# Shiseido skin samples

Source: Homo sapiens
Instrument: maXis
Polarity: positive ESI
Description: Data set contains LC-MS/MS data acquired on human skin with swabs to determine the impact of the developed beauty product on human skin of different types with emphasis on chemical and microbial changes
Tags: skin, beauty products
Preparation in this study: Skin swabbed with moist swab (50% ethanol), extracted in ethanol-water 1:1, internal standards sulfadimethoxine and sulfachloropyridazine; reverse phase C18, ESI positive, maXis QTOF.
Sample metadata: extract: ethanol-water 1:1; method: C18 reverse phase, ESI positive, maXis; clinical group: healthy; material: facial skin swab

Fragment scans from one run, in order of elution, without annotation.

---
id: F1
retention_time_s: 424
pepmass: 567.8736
mzs: [105.0687, 177.1124, 224.1454, 233.0710, 236.0595, 255.2330, 279.2379, 293.1649, 293.2117, 294.2246, 297.1844, 320.2193, 328.3469, 329.3123, 361.2077, 387.3069, 392.7576, 404.7710, 412.2533, 417.9710, 418.9272, 433.7689, 447.7306, 469.2910, 485.2892, 509.2572, 534.7687, 559.3628]
intensities: [72, 57, 48, 66, 82, 78, 94, 37, 47, 43, 53, 51, 50, 50, 100, 38, 58, 39, 30, 58, 42, 41, 46, 61, 52, 91, 44, 66]

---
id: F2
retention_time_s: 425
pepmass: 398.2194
mzs: [149.0217, 150.0249, 167.0419, 170.0581, 233.1178, 234.1207, 240.1000, 266.0813, 267.0861, 268.0941, 296.1301, 336.2163, 361.3562]
intensities: [100, 9, 4, 5, 16, 6, 20, 6, 15, 17, 7, 5, 4]

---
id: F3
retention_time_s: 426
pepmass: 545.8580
mzs: [89.0573, 104.0772, 133.0846, 173.1296, 198.2276, 215.1160, 226.1706, 245.0625, 255.2336, 288.0097, 300.8791, 311.1930, 329.0810, 376.3135, 386.7917, 396.8499, 414.7715, 419.2143, 420.7993, 439.2378, 463.2130, 469.3109, 487.7944, 492.2454, 521.2536, 525.2667, 525.2967, 526.5064]
intensities: [21, 22, 25, 13, 25, 17, 15, 25, 100, 16, 23, 24, 20, 15, 29, 28, 20, 23, 25, 19, 20, 34, 18, 16, 32, 16, 24, 21]

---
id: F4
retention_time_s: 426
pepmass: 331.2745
mzs: [85.0996, 95.0834, 127.1434, 147.0820, 219.0204, 236.0547, 237.0479, 239.2384, 257.2497, 258.2487, 275.2592, 293.1794, 310.0955, 311.2562, 312.1964, 313.2747, 313.3331, 314.1985, 314.2783, 316.6649, 329.1597, 329.2068]
intensities: [14, 28, 11, 16, 13, 11, 18, 33, 11, 7, 12, 28, 16, 11, 9, 100, 10, 6, 21, 5, 10, 10]

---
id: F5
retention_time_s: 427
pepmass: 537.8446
mzs: [103.0716, 133.0829, 147.1062, 168.0676, 214.0638, 255.2301, 256.2331, 377.2157, 390.8375, 413.2637, 457.3463, 458.3489]
intensities: [8, 4, 6, 4, 4, 100, 36, 4, 4, 5, 12, 7]

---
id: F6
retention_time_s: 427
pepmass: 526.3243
mzs: [114.0608, 127.1124, 177.1227, 236.1535, 253.1654, 254.8478, 255.2322, 256.2351, 303.9885, 311.1736, 327.2105, 329.2067, 347.8731, 348.2255, 385.2906, 399.3014, 401.2358, 412.7945, 413.2698, 422.2910, 427.7217, 441.2660, 451.4908, 457.2708, 458.3466, 476.8543, 501.8269, 523.3810]
intensities: [10, 12, 10, 8, 8, 7, 100, 34, 10, 8, 8, 8, 11, 11, 7, 9, 9, 7, 9, 12, 11, 15, 10, 9, 10, 12, 12, 7]

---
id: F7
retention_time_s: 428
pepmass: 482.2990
mzs: [83.0831, 103.0752, 133.0829, 175.0883, 211.2047, 233.0748, 234.0775, 235.9235, 237.1465, 241.9400, 255.2305, 283.1769, 308.2236, 311.1832, 330.2354, 349.1437, 355.2502, 369.3638, 374.2078, 377.2110, 389.8839, 423.2555, 424.1824, 443.2915, 464.0625, 472.3239, 479.3968, 480.3053]
intensities: [23, 45, 22, 23, 37, 23, 19, 22, 19, 27, 100, 17, 22, 16, 34, 28, 19, 33, 22, 13, 15, 20, 14, 15, 37, 28, 19, 21]

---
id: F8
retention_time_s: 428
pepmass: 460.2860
mzs: [85.0980, 91.0748, 112.0877, 117.0911, 133.0799, 177.1161, 198.2209, 225.0420, 244.9319, 255.2389, 309.2195, 309.2559, 327.8129, 352.7067, 389.3608, 392.2117, 398.8206, 415.3304, 416.2557, 417.0000, 419.3325, 443.1944, 443.2377, 457.2974, 457.7905, 457.8270, 458.3523, 458.4237]
intensities: [100, 51, 38, 51, 29, 32, 29, 47, 32, 52, 41, 31, 23, 44, 42, 24, 37, 24, 29, 46, 23, 25, 27, 39, 28, 30, 72, 31]

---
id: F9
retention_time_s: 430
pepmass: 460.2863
mzs: [99.1135, 103.0781, 107.0851, 133.0896, 135.0895, 147.1018, 197.2316, 240.1461, 250.1510, 255.2333, 256.2322, 259.1716, 269.1405, 281.1145, 295.1463, 299.9603, 321.1992, 327.8801, 334.8610, 351.2196, 353.2056, 383.0306, 387.2651, 455.3003, 457.3439, 457.7928, 458.3580]
intensities: [10, 10, 9, 9, 12, 13, 10, 5, 5, 100, 11, 4, 14, 5, 4, 6, 11, 19, 10, 8, 6, 8, 6, 6, 14, 13, 19]

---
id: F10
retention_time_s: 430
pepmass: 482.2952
mzs: [109.0968, 117.0890, 133.1042, 147.1022, 173.0080, 177.1096, 221.1378, 255.2313, 255.2836, 256.2304, 282.2068, 299.0665, 300.8696, 303.1269, 319.6744, 323.7988, 327.2072, 377.0125, 445.3340, 448.8557, 465.2309, 467.1476, 480.4014]
intensities: [9, 9, 7, 7, 8, 7, 10, 100, 11, 15, 10, 5, 10, 6, 12, 5, 12, 6, 8, 9, 5, 9, 6]

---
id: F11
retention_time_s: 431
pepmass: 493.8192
mzs: [117.0891, 121.1024, 123.1144, 129.0540, 217.1885, 231.1063, 240.9121, 255.2301, 288.9175, 310.8711, 327.1776, 337.9063, 351.2808, 353.2653, 354.2696, 375.2003, 375.9925, 399.3630, 413.3162, 417.8478, 421.3559, 429.0890, 433.1502, 437.2943, 477.2645, 479.3370, 491.3181, 492.2758]
intensities: [33, 33, 31, 37, 34, 30, 35, 100, 22, 38, 31, 18, 29, 42, 31, 27, 35, 26, 9, 7, 6, 14, 21, 26, 14, 26, 29, 31]

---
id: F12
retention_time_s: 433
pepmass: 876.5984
mzs: [103.0715, 235.1567, 249.1019, 255.2307, 256.2380, 260.1949, 313.1992, 331.1020, 341.0383, 353.2566, 452.3099, 682.6622, 781.4810, 873.5367]
intensities: [5, 5, 5, 100, 23, 4, 5, 5, 5, 6, 4, 4, 4, 5]
